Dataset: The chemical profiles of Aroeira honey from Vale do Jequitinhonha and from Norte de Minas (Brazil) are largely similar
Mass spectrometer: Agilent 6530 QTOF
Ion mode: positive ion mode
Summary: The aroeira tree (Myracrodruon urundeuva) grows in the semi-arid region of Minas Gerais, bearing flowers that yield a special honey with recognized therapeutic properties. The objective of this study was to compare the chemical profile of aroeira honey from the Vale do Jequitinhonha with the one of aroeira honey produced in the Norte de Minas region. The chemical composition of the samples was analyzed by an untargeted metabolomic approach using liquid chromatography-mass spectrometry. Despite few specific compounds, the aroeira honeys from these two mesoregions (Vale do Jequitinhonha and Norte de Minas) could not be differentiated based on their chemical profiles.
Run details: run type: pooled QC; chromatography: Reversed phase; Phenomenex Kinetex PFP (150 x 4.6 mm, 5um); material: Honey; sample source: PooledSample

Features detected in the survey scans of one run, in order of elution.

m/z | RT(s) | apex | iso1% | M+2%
110.071 | 232 | 1.7e3 | - | -
217.112 | 233 | 1.1e3 | - | -
311.138 | 233 | 1.2e3 | - | -
392.288 | 234 | 1.1e3 | - | -
216.123 | 234 | 1.5e3 | - | -
116.931 | 234 | 1.4e3 | - | -
152.904 | 235 | 3.1e3 | - | -
267.060 | 235 | 1.4e3 | - | -
122.966 | 236 | 1.9e3 | - | -
122.097 | 236 | 2.2e3 | - | -
255.269 | 236 | 1.2e3 | - | -
113.035 | 237 | 3.4e3 | - | -
130.051 | 237 | 3.1e3 | - | -
114.068 | 237 | 2.4e3 | - | -
144.103 | 237 | 1.3e3 | - | -
312.132 | 237 | 1.1e3 | - | -
339.128 | 238 | 3.6e3 | 21 | -
141.000 | 239 | 1.6e3 | - | -
137.046 | 239 | 4.2e3 | - | -
353.303 | 241 | 1.6e3 | - | -
309.122 | 241 | 1.3e3 | - | -
130.992 | 241 | 1.2e3 | - | -
125.928 | 241 | 1.1e3 | - | -
111.045 | 241 | 1.3e3 | - | -
245.077 | 241 | 1.3e3 | - | -
240.943 | 243 | 3.1e3 | - | -
114.066 | 243 | 1.7e3 | - | -
297.242 | 244 | 1.4e3 | - | -
311.137 | 244 | 1.4e3 | - | -
110.070 | 245 | 2.0e3 | - | -
193.930 | 245 | 1.5e3 | - | -
254.993 | 245 | 1.4e3 | - | -
198.932 | 245 | 1.3e3 | - | -
254.995 | 246 | 1.4e3 | - | -
419.317 | 246 | 1.3e3 | - | -
166.959 | 246 | 2.2e3 | - | -
316.995 | 246 | 2.1e3 | - | -
158.997 | 246 | 1.1e3 | - | -
167.034 | 247 | 1.6e3 | - | -
112.956 | 248 | 1.4e3 | - | -
218.932 | 248 | 1.1e3 | - | -
140.957 | 249 | 2.6e3 | - | -
122.970 | 249 | 1.5e3 | - | -
116.071 | 249 | 1.1e3 | - | -
233.137 | 249 | 1.1e3 | - | -
407.122 | 249 | 1.1e3 | - | -
113.035 | 249 | 3.2e3 | - | -
361.109 | 249 | 1.2e3 | - | -
110.009 | 249 | 1.2e3 | - | -
267.060 | 249 | 1.1e3 | - | -
441.298 | 250 | 1.3e3 | - | -
122.097 | 251 | 3.6e3 | - | -
109.944 | 251 | 2.3e3 | - | -
279.159 | 251 | 1.4e3 | - | -
407.115 | 251 | 1.1e3 | - | -
121.029 | 251 | 3.7e3 | - | -
315.158 | 251 | 2.4e3 | - | -
297.241 | 251 | 2.2e3 | - | -
255.267 | 251 | 1.6e3 | - | -
157.006 | 251 | 1.3e3 | - | -
273.218 | 251 | 1.1e3 | - | -
215.141 | 252 | 1.3e3 | - | -
271.264 | 252 | 1.1e3 | - | -
168.953 | 252 | 1.4e3 | - | -
943.991 | 252 | 1.1e3 | - | -
393.298 | 253 | 2.6e3 | - | -
142.993 | 253 | 1.5e3 | - | -
157.009 | 253 | 1.5e3 | - | -
105.034 | 253 | 1.4e3 | - | -
273.184 | 253 | 1.3e3 | - | -
179.072 | 253 | 1.1e3 | - | -
156.981 | 253 | 3.1e3 | - | -
234.149 | 253 | 2.2e3 | - | -
329.173 | 253 | 2.1e3 | - | -
254.958 | 253 | 1.5e3 | - | -
138.964 | 254 | 3.3e3 | - | -
337.046 | 254 | 1.3e3 | - | -
111.046 | 254 | 1.4e3 | - | -
150.112 | 255 | 1.5e3 | - | -
135.080 | 255 | 1.2e3 | - | -
342.155 | 255 | 1.1e3 | - | -
137.964 | 255 | 1.1e3 | - | -
102.128 | 255 | 1.1e3 | - | -
129.058 | 257 | 1.3e3 | - | -
244.942 | 257 | 2.0e3 | - | -
122.970 | 257 | 1.2e3 | - | -
250.086 | 257 | 1.2e3 | - | -
137.064 | 258 | 2.1e3 | - | -
122.053 | 258 | 1.1e3 | - | -
167.034 | 259 | 1.6e3 | - | -
365.105 | 260 | 2.0e3 | - | -
122.056 | 261 | 1.6e3 | - | -
122.966 | 262 | 2.7e3 | - | -
125.928 | 262 | 1.6e3 | - | -
122.097 | 262 | 3.3e3 | - | -
134.893 | 262 | 2.1e3 | - | -
315.159 | 262 | 1.8e3 | - | -
107.069 | 262 | 1.3e3 | - | -
109.945 | 263 | 2.2e3 | - | -
315.156 | 263 | 1.9e3 | 24 | -
111.045 | 263 | 1.3e3 | - | -
234.909 | 263 | 1.3e3 | - | -
151.032 | 263 | 1.1e3 | - | -
279.158 | 264 | 1.8e3 | - | -
316.999 | 264 | 1.4e3 | - | -
179.070 | 265 | 1.2e3 | - | -
104.957 | 265 | 1.1e3 | - | -
350.085 | 265 | 1.2e3 | - | -
140.955 | 266 | 2.7e3 | - | -
308.112 | 267 | 1.4e3 | - | -
218.932 | 267 | 1.4e3 | - | -
122.055 | 267 | 1.1e3 | - | -
273.185 | 267 | 1.1e3 | - | -
100.933 | 267 | 1.7e3 | - | -
273.096 | 268 | 3.0e3 | - | -
217.109 | 268 | 1.2e3 | - | -
134.943 | 268 | 1.1e3 | - | -
109.943 | 269 | 2.0e3 | - | -
149.064 | 270 | 1.4e3 | - | -
140.957 | 270 | 2.6e3 | - | -
126.055 | 270 | 1.5e3 | - | -
329.083 | 270 | 1.1e3 | - | -
255.270 | 271 | 1.1e3 | - | -
132.102 | 271 | 2.4e3 | - | -
233.136 | 271 | 1.1e3 | - | -
102.944 | 272 | 1.7e3 | - | -
138.964 | 273 | 3.1e3 | - | -
279.160 | 273 | 1.6e3 | - | -
309.123 | 273 | 1.4e3 | - | -
216.124 | 273 | 1.3e3 | - | -
250.881 | 274 | 1.2e3 | - | -
230.142 | 275 | 1.5e3 | - | -
234.907 | 275 | 1.8e3 | - | -
175.920 | 275 | 1.8e3 | - | -
182.080 | 276 | 1.1e3 | - | -
122.053 | 277 | 1.4e3 | - | -
146.059 | 277 | 1.1e3 | - | -
126.987 | 277 | 1.1e3 | - | -
160.113 | 278 | 1.3e3 | - | -
122.964 | 278 | 1.5e3 | - | -
243.941 | 278 | 1.2e3 | - | -
175.920 | 282 | 2.1e3 | - | -
309.124 | 282 | 1.4e3 | - | -
300.146 | 282 | 1.2e3 | - | -
116.932 | 282 | 1.3e3 | - | -
100.933 | 283 | 1.4e3 | - | -
441.802 | 283 | 1.2e3 | - | -
112.956 | 283 | 1.4e3 | - | -
152.981 | 283 | 1.4e3 | - | -
297.242 | 283 | 1.4e3 | - | -
141.958 | 284 | 1.2e3 | - | -
295.162 | 285 | 1.5e3 | - | -
441.297 | 285 | 1.1e3 | - | -
104.009 | 286 | 2.0e3 | - | -
198.930 | 286 | 1.1e3 | - | -
122.097 | 286 | 3.4e3 | - | -
315.157 | 286 | 2.4e3 | - | -
329.173 | 286 | 2.1e3 | - | -
279.159 | 286 | 2.0e3 | - | -
109.944 | 286 | 2.0e3 | - | -
353.303 | 286 | 1.3e3 | - | -
109.102 | 286 | 1.3e3 | - | -
271.204 | 286 | 1.2e3 | - | -
125.928 | 286 | 1.2e3 | - | -
255.269 | 286 | 1.2e3 | - | -
273.186 | 287 | 1.2e3 | - | -
297.240 | 287 | 2.1e3 | - | -
312.233 | 287 | 1.2e3 | - | -
218.931 | 288 | 1.2e3 | - | -
109.028 | 288 | 1.1e3 | - | -
111.044 | 288 | 1.3e3 | - | -
277.183 | 288 | 1.1e3 | - | -
161.061 | 289 | 2.4e3 | - | -
345.138 | 290 | 4.5e3 | 25 | -
166.959 | 290 | 1.8e3 | - | -
316.140 | 290 | 1.2e3 | - | -
298.129 | 291 | 1.5e3 | - | -
273.184 | 291 | 1.1e3 | - | -
282.134 | 291 | 4.1e3 | - | -
113.964 | 292 | 2.2e3 | - | -
219.077 | 292 | 1.4e3 | - | -
148.041 | 292 | 1.3e3 | - | -
216.124 | 293 | 1.1e3 | - | -
109.944 | 293 | 1.4e3 | - | -
125.928 | 293 | 1.1e3 | - | -
128.050 | 294 | 1.4e3 | - | -
142.122 | 294 | 1.3e3 | - | -
179.071 | 294 | 1.1e3 | - | -
315.155 | 294 | 1.1e3 | - | -
237.087 | 294 | 3.3e3 | - | -
234.908 | 294 | 1.2e3 | - | -
231.140 | 294 | 1.1e3 | - | -
128.071 | 295 | 2.1e3 | - | -
265.024 | 295 | 1.6e3 | - | -
207.033 | 295 | 1.1e3 | - | -
149.062 | 296 | 1.6e3 | - | -
308.113 | 296 | 3.8e3 | - | -
144.103 | 296 | 1.5e3 | - | -
425.197 | 296 | 1.4e3 | - | -
132.102 | 297 | 4.5e3 | - | -
